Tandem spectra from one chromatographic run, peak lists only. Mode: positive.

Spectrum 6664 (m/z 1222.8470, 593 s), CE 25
strong (>30%): 1222.8467
medium (5-30%): 563.2268 731.4135 675.3533 619.2897 729.2903 785.3494 787.4759 899.6055
weak (<5%): 843.5413 841.4178 219.1735 259.1680 260.1728

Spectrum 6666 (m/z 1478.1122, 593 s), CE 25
strong (>30%): 184.0728
medium (5-30%): 758.5677 720.5525
weak (<5%): 1478.1143 746.5684 732.5528

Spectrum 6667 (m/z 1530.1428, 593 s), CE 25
strong (>30%): 184.0728
medium (5-30%): 784.5831 746.5680

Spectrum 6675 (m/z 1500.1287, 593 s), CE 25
strong (>30%): 184.0728
medium (5-30%): 784.5833 716.5576

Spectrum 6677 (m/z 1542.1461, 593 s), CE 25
strong (>30%): 184.0728
medium (5-30%): 784.5831 758.5673

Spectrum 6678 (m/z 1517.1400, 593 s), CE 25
strong (>30%): 184.0728
medium (5-30%): 185.0764 758.5676 759.5712
weak (<5%): 1517.1327

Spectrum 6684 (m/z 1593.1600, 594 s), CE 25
strong (>30%): 184.0728
medium (5-30%): 185.0764
weak (<5%): 809.5864 784.5830 86.0968 808.5831

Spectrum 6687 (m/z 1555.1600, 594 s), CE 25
strong (>30%): 184.0728
medium (5-30%): 185.0764 809.5865
weak (<5%): 746.5710 808.5834 747.5720 86.0968

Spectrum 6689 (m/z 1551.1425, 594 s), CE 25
strong (>30%): 184.0728
medium (5-30%): 185.0764 784.5834 785.5870

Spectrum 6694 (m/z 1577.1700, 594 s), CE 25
strong (>30%): 184.0728
medium (5-30%): 185.0765

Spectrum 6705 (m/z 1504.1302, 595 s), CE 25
strong (>30%): 184.0728
medium (5-30%): 758.5677 746.5680
weak (<5%): 1504.1292

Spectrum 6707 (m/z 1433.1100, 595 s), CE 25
strong (>30%): 184.0729
medium (5-30%): 717.5608 716.5577 185.0765

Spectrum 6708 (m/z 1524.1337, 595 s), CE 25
strong (>30%): 184.0728
medium (5-30%): 758.5677 766.5728

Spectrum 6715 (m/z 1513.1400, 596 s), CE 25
strong (>30%): 184.0728
medium (5-30%): 746.5681 747.5714 185.0765 767.5761 766.5729

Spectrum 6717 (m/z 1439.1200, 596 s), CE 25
strong (>30%): 184.0729
medium (5-30%): 692.5576 185.0765 693.5610
weak (<5%): 747.5718 1439.1211 746.5683

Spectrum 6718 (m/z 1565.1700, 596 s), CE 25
strong (>30%): 184.0729
medium (5-30%): 819.6076 818.6044 185.0765
weak (<5%): 746.5686

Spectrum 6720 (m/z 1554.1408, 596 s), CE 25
strong (>30%): 184.0729
medium (5-30%): 808.5832 746.5682
weak (<5%): 86.0968

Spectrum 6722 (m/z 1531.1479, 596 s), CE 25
strong (>30%): 184.0728
medium (5-30%): 185.0764 746.5682 785.5872 747.5717 784.5835

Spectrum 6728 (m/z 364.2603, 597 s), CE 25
strong (>30%): 364.2600 266.2835

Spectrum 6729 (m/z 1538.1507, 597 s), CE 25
strong (>30%): 184.0728
medium (5-30%): 792.5886 746.5681

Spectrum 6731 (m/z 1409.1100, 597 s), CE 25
strong (>30%): 184.0729
medium (5-30%): 692.5577 693.5610 185.0765
weak (<5%): 717.5610

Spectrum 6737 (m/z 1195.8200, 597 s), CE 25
strong (>30%): 563.2264 564.2298 732.4171 676.3547 619.2892 730.2922 620.2922 675.3516 731.4136 729.2893 219.1739
medium (5-30%): 786.3542 900.6053 788.4800

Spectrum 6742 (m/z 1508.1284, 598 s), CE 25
strong (>30%): 184.0728
medium (5-30%): 792.5889 716.5578

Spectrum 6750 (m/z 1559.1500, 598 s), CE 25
strong (>30%): 184.0729
medium (5-30%): 185.0765
weak (<5%): 793.5923 766.5731 767.5762 792.5886

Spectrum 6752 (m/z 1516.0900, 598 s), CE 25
strong (>30%): 184.0729
medium (5-30%): 768.5588 185.0765 767.5759 626.5214
weak (<5%): 186.0774 86.0968 585.4844 709.4765

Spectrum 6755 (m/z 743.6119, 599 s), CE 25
strong (>30%): 184.0729
medium (5-30%): 185.0764

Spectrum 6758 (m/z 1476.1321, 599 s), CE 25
strong (>30%): 184.0729
medium (5-30%): 692.5574 784.5835

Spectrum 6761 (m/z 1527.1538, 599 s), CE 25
strong (>30%): 184.0729
medium (5-30%): 185.0765

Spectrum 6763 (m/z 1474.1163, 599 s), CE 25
strong (>30%): 184.0728
medium (5-30%): 758.5676 716.5576

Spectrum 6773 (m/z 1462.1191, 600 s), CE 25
strong (>30%): 184.0728
medium (5-30%): 746.5680 716.5577

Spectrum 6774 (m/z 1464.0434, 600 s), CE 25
strong (>30%): 184.0728
medium (5-30%): 575.5023 385.2728 718.5710 185.0764 716.5575
weak (<5%): 746.5681

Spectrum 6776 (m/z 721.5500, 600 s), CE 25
strong (>30%): 184.0729
medium (5-30%): 185.0765 186.0775

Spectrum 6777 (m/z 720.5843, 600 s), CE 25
strong (>30%): 184.0728
medium (5-30%): 185.0764 186.0774

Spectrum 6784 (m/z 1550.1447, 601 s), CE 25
strong (>30%): 184.0728
weak (<5%): 784.5833 766.5728

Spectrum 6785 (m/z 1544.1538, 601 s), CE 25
strong (>30%): 184.0728
medium (5-30%): 772.5832

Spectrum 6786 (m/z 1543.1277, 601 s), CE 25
strong (>30%): 184.0728
medium (5-30%): 185.0764

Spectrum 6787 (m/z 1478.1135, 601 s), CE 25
strong (>30%): 184.0728
medium (5-30%): 746.5676 732.5519
weak (<5%): 1478.1199 185.0764

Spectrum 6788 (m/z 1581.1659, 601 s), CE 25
strong (>30%): 184.0728
medium (5-30%): 185.0765
weak (<5%): 835.6027 86.0968 834.5983

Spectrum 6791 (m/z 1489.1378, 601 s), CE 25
strong (>30%): 184.0728
medium (5-30%): 185.0765

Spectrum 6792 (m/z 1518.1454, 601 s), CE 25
strong (>30%): 184.0728
medium (5-30%): 746.5679 772.5834

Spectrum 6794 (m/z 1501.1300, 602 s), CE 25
strong (>30%): 184.0728
medium (5-30%): 185.0764 785.5871
weak (<5%): 784.5834 716.5576 717.5609

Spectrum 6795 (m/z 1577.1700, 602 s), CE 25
strong (>30%): 184.0728
medium (5-30%): 185.0765

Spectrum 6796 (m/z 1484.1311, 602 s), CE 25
strong (>30%): 184.0728
medium (5-30%): 692.5575
weak (<5%): 718.5715

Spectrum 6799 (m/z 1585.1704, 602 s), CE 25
strong (>30%): 184.0728
medium (5-30%): 793.5921 792.5886 185.0765

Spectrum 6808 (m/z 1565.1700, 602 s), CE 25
strong (>30%): 184.0728
medium (5-30%): 185.0764
weak (<5%): 772.5837 793.5922 792.5889 773.5868

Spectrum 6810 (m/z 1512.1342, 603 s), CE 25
strong (>30%): 184.0729
medium (5-30%): 746.5682 766.5729
weak (<5%): 185.0765

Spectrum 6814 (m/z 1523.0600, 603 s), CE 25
strong (>30%): 385.2727 184.0729 386.2763
medium (5-30%): 390.2760 364.2603 185.0766 391.2793 95.0858 93.0702 365.2637 81.0703
weak (<5%): 91.0546 79.0547

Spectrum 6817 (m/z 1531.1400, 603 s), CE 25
strong (>30%): 184.0728
medium (5-30%): 185.0765

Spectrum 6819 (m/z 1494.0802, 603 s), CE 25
strong (>30%): 184.0730
medium (5-30%): 746.5683 185.0766 747.5718

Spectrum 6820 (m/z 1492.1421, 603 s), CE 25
strong (>30%): 184.0728
medium (5-30%): 746.5680 185.0765

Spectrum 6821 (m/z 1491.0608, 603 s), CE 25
strong (>30%): 184.0728
medium (5-30%): 185.0764 718.5724 719.5762 385.2729 601.5181
weak (<5%): 602.5215

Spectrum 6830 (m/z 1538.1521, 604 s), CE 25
strong (>30%): 184.0728
medium (5-30%): 792.5886 746.5684

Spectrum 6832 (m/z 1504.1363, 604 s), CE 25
strong (>30%): 184.0729
weak (<5%): 185.0765 746.5682 758.5680 1504.1383

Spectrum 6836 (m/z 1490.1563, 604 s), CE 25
strong (>30%): 184.0729
medium (5-30%): 718.5725 772.5836
weak (<5%): 601.5179

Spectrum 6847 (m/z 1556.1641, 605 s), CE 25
strong (>30%): 184.0729
medium (5-30%): 784.5834 772.5837

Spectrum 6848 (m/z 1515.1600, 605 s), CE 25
strong (>30%): 184.0729
medium (5-30%): 185.0765 773.5868 772.5833

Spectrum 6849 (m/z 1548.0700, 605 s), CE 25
strong (>30%): 184.0730 385.2728
medium (5-30%): 390.2761 185.0766 773.5882 774.5844 633.5231 772.5837
weak (<5%): 186.0775

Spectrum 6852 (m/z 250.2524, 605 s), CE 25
strong (>30%): 250.2523
weak (<5%): 82.0656

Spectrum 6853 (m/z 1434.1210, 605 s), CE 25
strong (>30%): 184.0728
medium (5-30%): 718.5727 716.5577
weak (<5%): 1434.1228

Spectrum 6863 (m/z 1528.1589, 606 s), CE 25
strong (>30%): 184.0729
medium (5-30%): 718.5729 810.5994

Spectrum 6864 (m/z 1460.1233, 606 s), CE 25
strong (>30%): 184.0729
medium (5-30%): 718.5729 742.5730

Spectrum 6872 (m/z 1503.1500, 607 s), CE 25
strong (>30%): 184.0729
medium (5-30%): 185.0765 718.5730 719.5765

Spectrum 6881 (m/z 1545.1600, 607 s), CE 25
strong (>30%): 184.0728
medium (5-30%): 773.5865 772.5834 185.0764

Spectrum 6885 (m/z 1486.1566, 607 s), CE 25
strong (>30%): 184.0728
medium (5-30%): 768.5883 718.5728

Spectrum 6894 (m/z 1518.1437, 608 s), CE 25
strong (>30%): 184.0728
medium (5-30%): 746.5702 772.5836
weak (<5%): 185.0765

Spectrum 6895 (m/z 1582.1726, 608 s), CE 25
strong (>30%): 184.0728
medium (5-30%): 810.5988 772.5833
weak (<5%): 86.0968

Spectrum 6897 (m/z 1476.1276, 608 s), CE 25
strong (>30%): 184.0729
medium (5-30%): 718.5729 758.5674
weak (<5%): 1476.1340

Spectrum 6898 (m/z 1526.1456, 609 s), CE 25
strong (>30%): 184.0728
weak (<5%): 86.0968

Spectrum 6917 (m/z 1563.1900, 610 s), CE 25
strong (>30%): 184.0728
medium (5-30%): 185.0764 795.6068 768.5884 794.6033 769.5918
weak (<5%): 86.0968

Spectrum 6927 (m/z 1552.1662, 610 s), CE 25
strong (>30%): 184.0729
weak (<5%): 768.5885

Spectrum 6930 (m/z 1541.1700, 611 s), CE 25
strong (>30%): 184.0730
medium (5-30%): 185.0766
weak (<5%): 769.5920 768.5890

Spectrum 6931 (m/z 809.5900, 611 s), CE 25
strong (>30%): 184.0729
medium (5-30%): 185.0765

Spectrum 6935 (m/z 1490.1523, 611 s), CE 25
strong (>30%): 184.0729
medium (5-30%): 718.5731 772.5839
weak (<5%): 1490.1499

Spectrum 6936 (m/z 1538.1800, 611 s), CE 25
strong (>30%): 184.0729
medium (5-30%): 794.6041 744.5884
weak (<5%): 185.0766

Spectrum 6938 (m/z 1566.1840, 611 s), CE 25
strong (>30%): 184.0728
medium (5-30%): 794.6038 772.5836

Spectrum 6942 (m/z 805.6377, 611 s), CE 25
strong (>30%): 184.0729
medium (5-30%): 185.0765

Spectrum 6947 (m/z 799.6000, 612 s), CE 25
strong (>30%): 184.0728
medium (5-30%): 185.0764 799.6036

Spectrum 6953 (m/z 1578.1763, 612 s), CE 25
strong (>30%): 184.0728
weak (<5%): 794.6039 768.5887

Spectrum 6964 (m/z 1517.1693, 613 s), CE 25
strong (>30%): 184.0730
medium (5-30%): 185.0766 744.5884 745.5922

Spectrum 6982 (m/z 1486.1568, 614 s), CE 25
strong (>30%): 184.0728
medium (5-30%): 718.5728 768.5884
weak (<5%): 744.5880

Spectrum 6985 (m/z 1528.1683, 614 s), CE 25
strong (>30%): 184.0728
medium (5-30%): 718.5730
weak (<5%): 794.6043

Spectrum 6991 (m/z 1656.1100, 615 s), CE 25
strong (>30%): 184.0729 625.5178 626.5211
medium (5-30%): 341.3044 185.0764 86.0969
weak (<5%): 766.5667 820.6169

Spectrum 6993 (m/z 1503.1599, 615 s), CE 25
strong (>30%): 184.0729
medium (5-30%): 185.0765 718.5731
weak (<5%): 719.5765 1503.1536

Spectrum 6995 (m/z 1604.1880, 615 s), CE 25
strong (>30%): 184.0729
weak (<5%): 794.6041 185.0765

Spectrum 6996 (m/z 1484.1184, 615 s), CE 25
strong (>30%): 184.0729
medium (5-30%): 742.5726 601.5176
weak (<5%): 718.5729

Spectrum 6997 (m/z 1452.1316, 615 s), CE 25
strong (>30%): 184.0728
medium (5-30%): 718.5729 734.5674 1452.1327

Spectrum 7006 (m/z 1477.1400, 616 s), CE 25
strong (>30%): 184.0729
medium (5-30%): 185.0765
weak (<5%): 1477.1365

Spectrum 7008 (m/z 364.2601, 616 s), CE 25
strong (>30%): 364.2598 266.2835

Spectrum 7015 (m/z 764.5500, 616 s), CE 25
strong (>30%): 184.0729
medium (5-30%): 705.4816 623.4998 146.9815 164.0079 86.0968
weak (<5%): 185.0765

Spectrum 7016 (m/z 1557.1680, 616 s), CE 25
strong (>30%): 184.0729
medium (5-30%): 185.0765
weak (<5%): 784.5831 86.0968 785.5864 773.5888 772.5835

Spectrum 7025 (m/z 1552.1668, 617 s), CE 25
strong (>30%): 184.0728
medium (5-30%): 718.5728 834.5991

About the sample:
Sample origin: Homo sapiens
Mass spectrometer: ABI Sciex 6600 TripleTOF
Study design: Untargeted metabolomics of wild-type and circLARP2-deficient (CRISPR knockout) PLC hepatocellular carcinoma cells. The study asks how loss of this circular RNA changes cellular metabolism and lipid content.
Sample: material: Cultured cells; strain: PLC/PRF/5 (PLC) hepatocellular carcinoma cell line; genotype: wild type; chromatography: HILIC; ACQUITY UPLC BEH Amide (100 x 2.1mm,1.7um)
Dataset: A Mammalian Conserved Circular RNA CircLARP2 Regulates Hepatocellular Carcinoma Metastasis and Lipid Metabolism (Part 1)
